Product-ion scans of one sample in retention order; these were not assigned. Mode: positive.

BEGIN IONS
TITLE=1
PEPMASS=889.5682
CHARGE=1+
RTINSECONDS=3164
283.015 100
284.019 23
184.071 21
285.018 19
607.544 16
264.984 9
555.341 7
340.035 7
508.427 7
446.662 7
202.191 7
778.152 6
97.059 6
393.139 6
352.102 6
END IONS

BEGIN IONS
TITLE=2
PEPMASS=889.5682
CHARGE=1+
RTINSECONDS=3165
629.556 100
607.650 97
282.984 91
284.018 27
871.697 22
628.759 19
872.658 18
627.646 17
285.009 14
775.553 12
606.705 10
341.282 10
812.614 10
583.570 9
511.524 9
800.744 8
805.172 8
704.749 7
659.684 7
481.546 7
829.599 6
507.441 6
559.438 6
597.256 6
703.472 5
799.244 5
592.270 5
329.154 5
END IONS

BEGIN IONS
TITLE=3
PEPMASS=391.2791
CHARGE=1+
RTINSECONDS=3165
347.354 100
373.303 62
293.258 60
195.182 54
132.994 45
318.267 42
109.076 36
229.260 33
321.340 32
381.162 28
155.183 13
END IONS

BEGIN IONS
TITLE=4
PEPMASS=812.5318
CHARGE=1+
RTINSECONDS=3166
184.071 100
207.995 13
341.301 12
627.525 9
185.074 3
203.176 3
222.011 3
186.075 3
120.964 3
262.045 2
124.998 2
END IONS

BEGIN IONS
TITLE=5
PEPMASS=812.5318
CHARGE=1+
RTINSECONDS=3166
627.562 100
794.548 19
714.591 14
184.060 14
753.544 6
754.640 5
628.231 5
262.025 4
725.738 4
341.356 3
584.535 2
795.706 2
653.527 2
END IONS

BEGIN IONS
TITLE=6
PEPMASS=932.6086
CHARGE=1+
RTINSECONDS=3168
287.048 100
874.737 75
915.692 43
914.662 41
843.745 33
290.261 32
782.630 31
873.680 30
797.228 30
732.558 26
690.550 25
620.542 25
717.760 24
586.402 20
627.692 20
611.879 19
916.488 19
705.474 18
900.476 16
517.061 16
754.407 16
719.643 14
451.029 14
601.624 13
731.027 13
802.066 13
649.545 12
688.735 12
END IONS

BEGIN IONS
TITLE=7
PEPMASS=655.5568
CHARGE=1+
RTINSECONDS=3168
655.556 100
95.084 83
119.084 55
91.053 53
109.100 51
105.068 47
133.099 41
93.069 33
203.176 32
121.100 28
97.100 27
123.115 27
131.084 24
107.084 22
147.115 21
117.068 18
145.099 17
135.115 15
111.115 13
161.130 12
137.131 10
99.079 10
175.146 10
341.301 9
267.265 9
159.115 8
315.264 7
149.130 6
END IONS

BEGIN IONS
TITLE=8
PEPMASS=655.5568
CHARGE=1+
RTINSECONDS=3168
371.309 100
341.276 83
267.276 33
297.334 27
203.241 26
315.311 26
215.187 17
201.158 17
353.409 17
581.697 16
145.027 15
599.594 15
241.187 14
159.149 14
185.086 11
175.150 11
227.210 10
169.145 10
157.154 10
387.313 10
187.164 9
171.121 9
287.255 9
255.256 9
213.248 9
637.679 9
143.108 8
199.167 8
END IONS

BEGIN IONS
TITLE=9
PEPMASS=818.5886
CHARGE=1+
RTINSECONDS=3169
258.056 100
759.564 77
800.689 76
184.121 44
762.681 44
758.814 30
730.546 26
605.822 26
239.938 25
660.716 23
618.579 21
339.342 18
741.713 17
337.326 17
441.457 16
655.392 16
757.908 16
384.244 14
518.550 14
522.416 14
390.108 12
561.608 11
281.314 10
497.099 10
520.457 10
760.778 8
717.718 5
461.985 4
END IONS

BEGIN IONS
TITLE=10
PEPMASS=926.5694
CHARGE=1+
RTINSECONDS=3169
732.682 100
908.950 28
909.796 20
481.298 15
908.245 14
667.534 12
685.628 10
894.710 10
299.153 8
644.733 8
796.299 6
282.944 6
873.613 6
595.259 6
783.638 5
602.687 5
807.556 5
837.615 5
866.388 5
569.308 5
879.719 4
587.253 4
656.799 4
797.908 4
899.690 4
756.446 4
477.396 4
666.721 4
END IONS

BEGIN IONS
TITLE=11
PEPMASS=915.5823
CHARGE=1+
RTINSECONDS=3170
655.583 100
371.302 11
897.720 5
297.193 3
656.406 2
658.402 2
END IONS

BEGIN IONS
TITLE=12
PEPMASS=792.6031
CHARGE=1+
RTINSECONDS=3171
184.009 100
733.619 95
651.562 23
607.627 23
734.756 20
609.568 19
575.597 8
774.678 7
605.654 6
508.301 5
524.419 5
661.118 4
630.598 4
737.550 4
748.610 4
698.373 4
649.514 4
536.579 4
663.429 4
765.679 3
465.571 3
593.343 3
184.853 3
606.769 3
746.679 3
579.544 2
612.714 2
775.896 2
END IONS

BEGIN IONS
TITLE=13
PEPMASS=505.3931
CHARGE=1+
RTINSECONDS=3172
266.271 100
267.336 50
411.226 29
415.446 27
435.182 27
311.331 15
END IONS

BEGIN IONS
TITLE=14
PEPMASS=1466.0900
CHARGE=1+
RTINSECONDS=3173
733.641 100
732.674 88
734.623 21
747.648 15
746.678 13
916.729 6
748.641 4
1406.152 4
915.726 4
917.862 3
1407.259 3
END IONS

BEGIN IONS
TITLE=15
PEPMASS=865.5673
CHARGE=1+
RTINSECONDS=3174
834.802 100
574.359 82
848.874 79
814.867 65
613.545 65
418.392 60
850.370 50
806.228 44
582.106 44
755.704 42
807.877 38
584.525 34
648.615 33
356.279 28
776.455 25
379.233 23
684.651 23
822.331 23
430.372 21
500.518 19
577.345 19
588.479 19
845.959 18
818.719 17
847.636 14
679.768 10
653.558 8
END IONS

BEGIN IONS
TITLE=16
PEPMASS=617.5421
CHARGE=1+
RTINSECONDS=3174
341.300 100
95.084 69
109.100 47
617.540 41
123.115 27
97.100 23
121.100 20
161.130 16
395.310 14
133.099 14
111.115 14
97.064 13
137.130 11
135.115 9
107.084 9
259.238 9
93.069 8
119.084 8
147.115 8
175.145 8
91.053 7
327.285 6
151.146 6
267.264 6
105.068 5
177.161 5
193.192 5
285.275 4
END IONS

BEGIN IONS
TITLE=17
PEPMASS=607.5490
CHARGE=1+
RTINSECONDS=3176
607.547 100
95.084 56
109.100 36
97.100 29
96.088 22
121.100 18
123.115 16
135.115 15
110.103 15
111.115 14
98.103 13
266.252 13
136.118 12
122.103 10
124.118 10
265.248 9
149.130 9
137.130 6
268.268 6
107.084 6
112.119 6
248.241 6
93.069 5
150.134 5
151.146 5
267.255 5
247.238 4
152.149 3
END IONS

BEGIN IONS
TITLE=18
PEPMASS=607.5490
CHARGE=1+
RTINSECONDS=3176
265.227 100
267.254 82
533.691 66
268.291 54
248.280 31
323.288 25
551.540 23
322.273 22
249.250 14
589.490 14
151.115 13
321.295 13
165.203 10
149.178 9
135.081 9
590.676 9
324.317 7
250.301 7
326.274 7
136.130 6
303.225 6
549.455 6
325.237 6
166.128 6
294.341 6
327.352 6
163.192 6
152.169 5
END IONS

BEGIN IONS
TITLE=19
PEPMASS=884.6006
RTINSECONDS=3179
184.084 100
866.709 78
592.590 24
767.984 23
828.451 20
277.056 19
435.179 18
826.451 17
811.446 17
824.365 16
740.259 16
257.252 16
422.808 14
629.576 14
319.397 14
284.210 14
840.536 13
843.281 13
640.417 12
790.687 11
440.772 11
498.201 11
359.350 11
624.552 10
751.407 10
270.132 10
570.518 9
221.065 9
END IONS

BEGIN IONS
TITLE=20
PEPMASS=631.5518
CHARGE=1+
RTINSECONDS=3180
95.084 100
109.100 61
121.099 45
97.100 43
135.115 37
93.069 25
123.115 25
107.084 23
111.115 18
149.130 18
163.146 7
631.556 7
342.304 6
137.131 6
265.249 6
293.279 5
177.161 4
97.064 4
111.079 4
96.088 4
91.053 4
113.095 3
275.269 3
110.103 3
205.192 3
341.298 3
247.238 3
125.131 3
END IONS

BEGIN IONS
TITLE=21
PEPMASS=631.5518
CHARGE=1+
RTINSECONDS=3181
342.285 100
343.307 74
341.316 47
293.267 46
265.188 31
349.381 23
321.298 20
557.565 19
272.264 8
275.332 8
613.712 7
247.194 4
271.278 4
613.032 4
575.695 4
573.378 4
331.361 4
205.171 3
397.408 3
389.382 3
346.314 3
339.392 3
163.157 3
344.255 3
237.244 3
135.120 3
323.302 2
151.080 2
END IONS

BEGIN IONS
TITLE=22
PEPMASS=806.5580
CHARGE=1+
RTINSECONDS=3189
183.970 100
806.570 21
747.534 13
788.788 4
623.612 2
550.369 2
750.387 2
END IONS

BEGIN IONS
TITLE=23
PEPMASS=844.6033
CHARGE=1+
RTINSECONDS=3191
659.727 100
785.560 84
184.075 73
826.640 64
502.581 48
264.172 35
786.702 31
661.578 23
827.566 23
677.547 16
746.943 16
753.723 13
784.520 12
429.131 11
562.250 11
588.188 9
587.545 9
504.674 8
770.442 8
773.490 8
585.766 7
544.362 7
564.429 7
623.543 6
571.046 6
565.726 6
506.357 6
604.510 6
END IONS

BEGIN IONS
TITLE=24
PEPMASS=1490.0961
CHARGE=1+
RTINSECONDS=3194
758.641 100
732.612 93
772.580 16
746.613 16
1431.129 6
941.735 4
915.707 4
757.664 3
756.696 2
END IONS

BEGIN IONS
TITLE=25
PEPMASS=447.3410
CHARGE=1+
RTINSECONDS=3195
289.085 100
141.099 52
307.182 23
149.018 8
287.918 8
431.112 7
99.121 7
429.423 5
391.127 4
419.242 2
373.095 2
END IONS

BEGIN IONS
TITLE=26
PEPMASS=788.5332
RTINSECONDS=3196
729.614 100
770.678 89
184.115 44
745.534 35
728.682 24
690.667 24
647.641 21
779.381 17
428.252 14
654.221 13
423.425 12
727.589 11
689.607 10
615.499 10
660.705 10
752.469 8
753.864 8
494.096 5
710.757 5
780.765 5
679.085 5
504.283 5
505.207 5
535.511 4
771.664 4
629.481 3
732.244 3
END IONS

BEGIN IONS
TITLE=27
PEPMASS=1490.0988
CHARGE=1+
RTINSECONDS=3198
759.610 100
733.620 95
732.593 89
758.626 81
760.590 30
747.622 16
734.654 16
773.652 16
746.626 15
772.641 14
1432.152 7
942.703 7
916.690 7
941.654 5
774.737 4
1433.237 4
915.791 4
748.691 4
818.752 2
END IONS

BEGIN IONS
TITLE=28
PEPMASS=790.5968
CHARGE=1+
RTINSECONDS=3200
184.001 100
605.635 95
731.516 41
773.449 20
649.675 18
772.615 17
591.397 17
692.619 16
604.585 16
524.440 11
769.219 10
703.923 7
526.376 6
732.514 6
610.920 6
629.575 6
612.627 6
423.255 5
403.473 5
255.138 5
562.742 5
716.759 4
633.397 4
758.736 4
729.786 3
611.641 3
547.317 3
466.321 3
END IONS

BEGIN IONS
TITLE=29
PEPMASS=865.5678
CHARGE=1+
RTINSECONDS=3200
780.632 100
847.545 35
754.594 8
806.664 7
781.558 5
829.859 5
680.677 5
581.359 4
591.218 4
679.485 4
183.977 3
601.274 3
597.413 3
821.896 3
269.074 3
741.452 3
805.309 3
782.471 3
795.967 2
768.028 2
807.819 2
END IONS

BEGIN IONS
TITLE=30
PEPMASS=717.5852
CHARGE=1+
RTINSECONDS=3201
184.005 100
459.154 40
537.328 39
398.937 38
591.348 27
623.550 22
462.361 22
662.160 18
386.198 17
700.456 15
413.071 13
341.109 12
683.717 12
699.783 9
382.387 8
619.822 7
227.273 6
594.569 6
END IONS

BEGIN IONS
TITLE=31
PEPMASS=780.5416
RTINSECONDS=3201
597.476 100
146.980 80
721.467 49
575.495 39
780.541 27
184.071 11
467.246 3
439.216 2
END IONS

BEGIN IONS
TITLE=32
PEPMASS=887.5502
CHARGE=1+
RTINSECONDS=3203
283.015 100
605.542 20
184.071 18
265.005 4
627.523 3
END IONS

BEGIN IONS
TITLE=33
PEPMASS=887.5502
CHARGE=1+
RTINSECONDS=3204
282.977 100
605.600 50
627.683 48
645.606 7
264.907 5
603.310 4
184.084 4
869.868 3
827.689 2
283.880 2
868.946 2
END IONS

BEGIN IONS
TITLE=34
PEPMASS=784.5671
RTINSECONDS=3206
183.999 100
725.704 53
184.952 19
724.605 18
600.511 12
648.541 11
684.369 10
597.624 10
686.743 9
577.545 6
185.924 6
743.521 6
740.879 5
767.033 4
262.029 2
482.355 2
END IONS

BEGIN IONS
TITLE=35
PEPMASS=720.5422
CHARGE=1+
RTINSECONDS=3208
184.052 100
597.508 40
703.743 3
185.003 3
537.591 2
634.346 2
END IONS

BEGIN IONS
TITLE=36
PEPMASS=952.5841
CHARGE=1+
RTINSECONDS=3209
934.599 100
692.534 67
610.738 46
628.609 31
758.679 24
917.973 23
611.421 20
390.141 19
893.054 18
880.635 17
595.529 17
890.943 17
302.948 16
820.713 15
341.348 15
476.529 15
905.299 14
920.702 13
683.354 12
877.075 12
613.038 12
894.815 12
543.938 11
371.303 11
609.429 10
896.873 10
696.847 10
579.498 9
END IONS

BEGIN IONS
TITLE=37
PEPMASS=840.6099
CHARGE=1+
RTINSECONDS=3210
627.580 100
755.635 81
655.557 77
822.546 47
780.644 41
699.640 34
782.683 22
781.525 21
184.064 19
823.522 18
654.649 16
657.585 14
742.627 11
653.649 10
668.790 10
753.644 9
698.609 7
429.297 6
825.147 6
502.367 5
667.793 5
804.904 5
339.046 5
387.206 5
796.312 5
738.103 5
342.359 5
756.375 5
END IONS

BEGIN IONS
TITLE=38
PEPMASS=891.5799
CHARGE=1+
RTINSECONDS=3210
266.986 100
184.071 27
265.984 16
147.996 7
635.528 7
103.125 6
811.773 6
202.218 6
234.142 6
390.872 6
693.504 6
207.988 6
154.924 6
92.030 5
END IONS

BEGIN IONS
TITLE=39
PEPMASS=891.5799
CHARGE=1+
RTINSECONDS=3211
806.381 100
755.803 94
669.219 72
866.649 66
535.446 65
872.856 61
832.639 60
873.804 60
804.844 59
809.479 58
685.315 50
810.879 49
425.447 46
789.740 46
732.533 45
686.814 43
494.548 42
833.879 42
463.467 40
807.306 39
831.442 37
829.071 37
779.464 35
874.498 33
367.120 30
558.299 29
706.420 28
815.311 27
END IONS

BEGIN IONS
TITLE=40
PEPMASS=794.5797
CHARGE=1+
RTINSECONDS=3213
611.516 100
735.561 39
184.090 38
751.312 10
610.538 6
776.352 6
734.288 6
736.798 6
469.466 6
636.881 5
752.503 5
781.891 4
648.637 4
766.747 3
396.468 3
185.177 3
764.801 3
422.431 2
END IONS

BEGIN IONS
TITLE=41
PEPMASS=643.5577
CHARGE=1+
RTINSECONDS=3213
643.555 100
95.084 77
93.069 56
109.100 50
121.100 46
107.084 41
135.115 33
97.100 27
191.176 27
123.115 26
91.053 16
105.069 14
111.115 12
119.084 12
149.130 10
133.099 10
137.131 9
267.264 9
285.254 9
131.084 8
147.115 8
145.100 8
125.094 6
173.130 6
99.079 6
159.114 5
341.301 5
187.145 5
END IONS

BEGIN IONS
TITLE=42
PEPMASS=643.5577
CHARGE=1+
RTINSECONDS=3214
359.256 100
341.326 76
285.197 39
191.214 14
267.261 13
303.290 12
189.166 9
173.133 9
203.198 8
587.766 7
145.086 7
353.319 6
551.592 6
323.259 6
569.659 6
175.156 6
625.458 5
225.097 5
271.258 4
261.285 4
159.068 4
319.381 4
231.218 4
373.355 4
345.230 4
201.207 4
217.268 3
313.305 3
END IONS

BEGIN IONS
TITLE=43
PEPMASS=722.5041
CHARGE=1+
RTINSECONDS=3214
184.071 100
359.253 63
364.256 28
185.074 20
266.280 15
131.084 12
119.084 11
129.053 10
91.053 9
93.069 9
121.100 8
95.084 8
117.068 8
107.084 7
201.161 7
145.099 7
105.068 7
133.099 7
146.980 7
159.114 6
186.075 6
147.115 5
135.115 5
109.100 4
173.130 4
361.269 4
157.099 4
129.068 4
END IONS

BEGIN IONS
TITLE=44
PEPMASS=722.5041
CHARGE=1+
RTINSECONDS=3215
364.250 100
359.265 32
704.674 18
362.312 5
184.023 4
598.630 4
705.639 3
END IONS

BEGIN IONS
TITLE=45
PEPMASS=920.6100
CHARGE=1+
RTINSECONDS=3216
861.932 100
860.683 88
902.805 88
835.831 84
780.607 84
901.844 74
903.896 61
857.779 44
554.545 43
862.756 41
833.529 40
737.540 38
287.085 38
646.554 29
222.170 26
797.953 25
298.091 24
876.859 24
735.469 24
661.429 24
774.596 23
372.310 23
281.284 21
649.620 19
784.099 18
639.379 18
638.453 17
891.302 15
END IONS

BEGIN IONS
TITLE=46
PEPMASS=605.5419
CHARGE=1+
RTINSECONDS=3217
605.542 100
95.084 45
109.100 31
97.100 25
265.249 18
123.115 16
135.115 13
121.100 12
111.115 11
149.130 8
137.131 8
267.264 7
247.238 6
151.146 4
107.084 4
165.161 4
163.146 4
93.069 3
125.131 2
249.254 2
177.161 2
113.095 2
179.178 2
191.178 1
111.079 1
END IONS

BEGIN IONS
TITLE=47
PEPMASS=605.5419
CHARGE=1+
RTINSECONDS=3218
265.246 100
267.203 39
321.273 38
247.209 22
531.548 21
249.226 8
165.065 6
149.071 5
341.344 5
151.116 5
575.357 5
137.131 4
163.211 4
135.094 4
303.300 4
323.348 4
285.326 3
325.374 3
549.726 3
322.321 2
237.166 2
587.597 2
END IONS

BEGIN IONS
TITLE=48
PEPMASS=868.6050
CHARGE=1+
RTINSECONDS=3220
850.740 100
683.467 92
605.589 66
809.699 63
184.063 53
453.275 40
726.814 30
564.233 30
496.929 29
826.509 27
343.323 27
685.486 24
808.355 22
756.513 21
520.435 21
565.070 21
671.437 21
732.465 20
513.367 19
258.216 19
366.337 18
810.663 16
770.686 16
780.485 16
676.544 15
592.980 14
781.806 14
648.527 13
END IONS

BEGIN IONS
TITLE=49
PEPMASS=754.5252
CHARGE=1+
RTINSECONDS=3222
146.980 100
571.461 64
549.480 45
184.071 30
695.452 15
754.521 4
439.216 4
441.231 2
237.218 2
END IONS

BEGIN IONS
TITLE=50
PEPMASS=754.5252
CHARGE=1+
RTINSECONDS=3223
695.503 100
571.510 18
696.580 16
572.524 3
END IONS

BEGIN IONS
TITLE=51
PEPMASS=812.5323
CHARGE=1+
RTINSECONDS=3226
184.071 100
671.491 55
164.006 20
207.995 16
120.964 15
649.509 15
185.074 7
341.301 6
769.469 6
627.524 6
487.217 3
186.075 3
605.534 2
124.998 2
146.980 2
END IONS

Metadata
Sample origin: Homo sapiens
MS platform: LTQ Orbitrap Velos
Study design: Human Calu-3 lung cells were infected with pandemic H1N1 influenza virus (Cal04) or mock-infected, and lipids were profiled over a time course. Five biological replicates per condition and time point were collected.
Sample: material: cultured lung cells, lipid extract; extract: MPLEx chloroform/methanol, organic phase (lipids); strain: Calu-3; time: 0 h; method: lipidomics LC-MS/MS, positive mode, C18 column, LTQ Orbitrap Velos; treatment: pandemic H1N1 influenza virus (Cal04)
Data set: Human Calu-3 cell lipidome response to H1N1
